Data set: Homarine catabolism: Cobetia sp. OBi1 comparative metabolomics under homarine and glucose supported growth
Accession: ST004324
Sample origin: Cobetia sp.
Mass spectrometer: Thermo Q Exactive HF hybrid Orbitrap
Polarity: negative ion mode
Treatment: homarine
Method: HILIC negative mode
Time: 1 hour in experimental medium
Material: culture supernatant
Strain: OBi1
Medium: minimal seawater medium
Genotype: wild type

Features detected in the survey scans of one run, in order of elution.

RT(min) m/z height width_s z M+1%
14.44 194.930 8.8e4 7 - -
14.45 96.984 5.5e4 46 - -
14.48 96.969 2.2e5 28 - -
14.48 61.005 5.8e4 8 - -
14.48 168.961 4.8e4 9 - -
14.50 210.060 2.1e5 26 - -
14.50 93.020 9.3e4 6 - -
14.50 136.948 4.9e4 37 - -
14.51 68.024 8.4e4 16 - -
14.51 237.125 6.5e4 60 - -
14.53 93.017 6.0e4 30 - -
14.53 227.202 5.7e4 11 - -
14.53 170.028 5.3e4 26 - -
14.55 134.972 5.5e4 17 - -
14.56 131.036 2.9e5 14 - -
14.56 133.051 1.9e5 5 - -
14.56 90.009 1.7e5 8 - -
14.58 163.062 2.6e5 12 - -
14.58 122.035 1.7e5 10 - -
14.58 138.067 1.6e5 17 - -
14.58 162.067 1.3e5 29 - -
14.58 165.078 6.2e4 7 - -
14.58 100.003 5.9e4 23 - -
14.58 164.046 5.9e4 8 - -
14.58 138.030 5.4e4 7 - -
14.58 112.039 5.4e4 8 - -
14.58 72.992 5.2e4 35 - -
14.59 154.947 8.2e4 37 - -
14.59 96.056 7.0e4 25 - -
14.59 249.971 4.9e4 14 - -
14.62 212.873 9.8e4 30 - -
14.62 117.018 6.4e4 17 - -
14.62 200.987 5.8e4 6 - -
14.62 212.950 5.2e4 9 - -
14.64 65.013 3.6e5 9 - -
14.64 82.029 2.9e5 9 - -
14.64 150.067 2.3e5 10 - -
14.64 107.024 1.8e5 12 - -
14.64 110.035 1.5e5 12 - -
14.64 93.008 8.9e4 23 - -
14.64 69.008 7.9e4 8 - -
14.64 84.019 6.0e4 12 - -
14.64 135.030 5.1e4 9 - -
14.64 152.046 5.0e4 12 - -
14.64 183.067 4.7e4 6 - -
14.67 122.035 2.4e5 5 - -
14.67 216.089 7.4e4 22 - -
14.67 129.030 7.4e4 32 - -
14.67 119.024 7.0e4 8 - -
14.67 201.078 6.9e4 19 - -
14.67 133.059 5.9e4 8 - -
14.67 143.071 5.7e4 7 - -
14.67 111.937 5.7e4 15 - -
14.69 140.965 1.8e5 24 - -
14.69 128.035 5.6e4 23 - -
14.70 78.958 7.6e4 57 - -
14.72 250.948 1.4e5 158 - -
14.72 227.202 5.0e4 7 - -
14.73 238.949 5.7e4 15 - -
14.75 98.955 1.7e5 4 - -
14.75 121.044 7.9e4 7 - -
14.75 293.177 7.8e4 33 - -
14.75 115.003 7.4e4 30 - -
14.75 126.904 5.2e4 10 - -
14.76 211.282 8.0e4 57 - -
14.76 134.960 8.0e4 53 - -
14.76 192.972 6.6e4 18 - -
14.78 212.950 5.7e4 12 - -
14.80 272.918 4.9e4 23 - -
14.81 188.954 4.7e4 7 - -
14.83 238.095 9.0e4 41 - -
14.83 227.616 6.8e4 30 - -
14.83 175.024 6.5e4 14 - -
14.84 131.036 3.0e5 7 - -
14.84 118.040 2.8e5 4 - -
14.84 157.051 2.7e5 6 - -
14.84 130.040 2.4e5 5 - -
14.84 134.035 2.3e5 6 - -
14.84 171.067 2.2e5 6 - -
14.84 90.009 1.4e5 14 - -
14.84 116.024 1.0e5 8 - -
14.84 160.051 9.9e4 14 - -
14.84 172.062 9.5e4 7 - -
14.84 190.073 9.1e4 15 - -
14.84 202.073 8.7e4 21 - -
14.84 173.047 6.4e4 17 - -
14.84 166.062 5.8e4 11 - -
14.84 174.974 4.8e4 7 - -
14.86 136.051 3.0e5 12 - -
14.86 133.051 2.0e5 7 - -
14.86 159.067 2.0e5 4 - -
14.86 124.051 1.6e5 8 - -
14.86 125.035 1.2e5 7 - -
14.86 173.083 1.1e5 7 - -
14.86 216.089 8.5e4 5 - -
14.86 110.043 7.1e4 8 - -
14.86 271.988 6.3e4 12 - -
14.86 119.024 5.9e4 10 - -
14.86 108.056 5.2e4 8 - -
14.86 165.078 5.0e4 19 - -
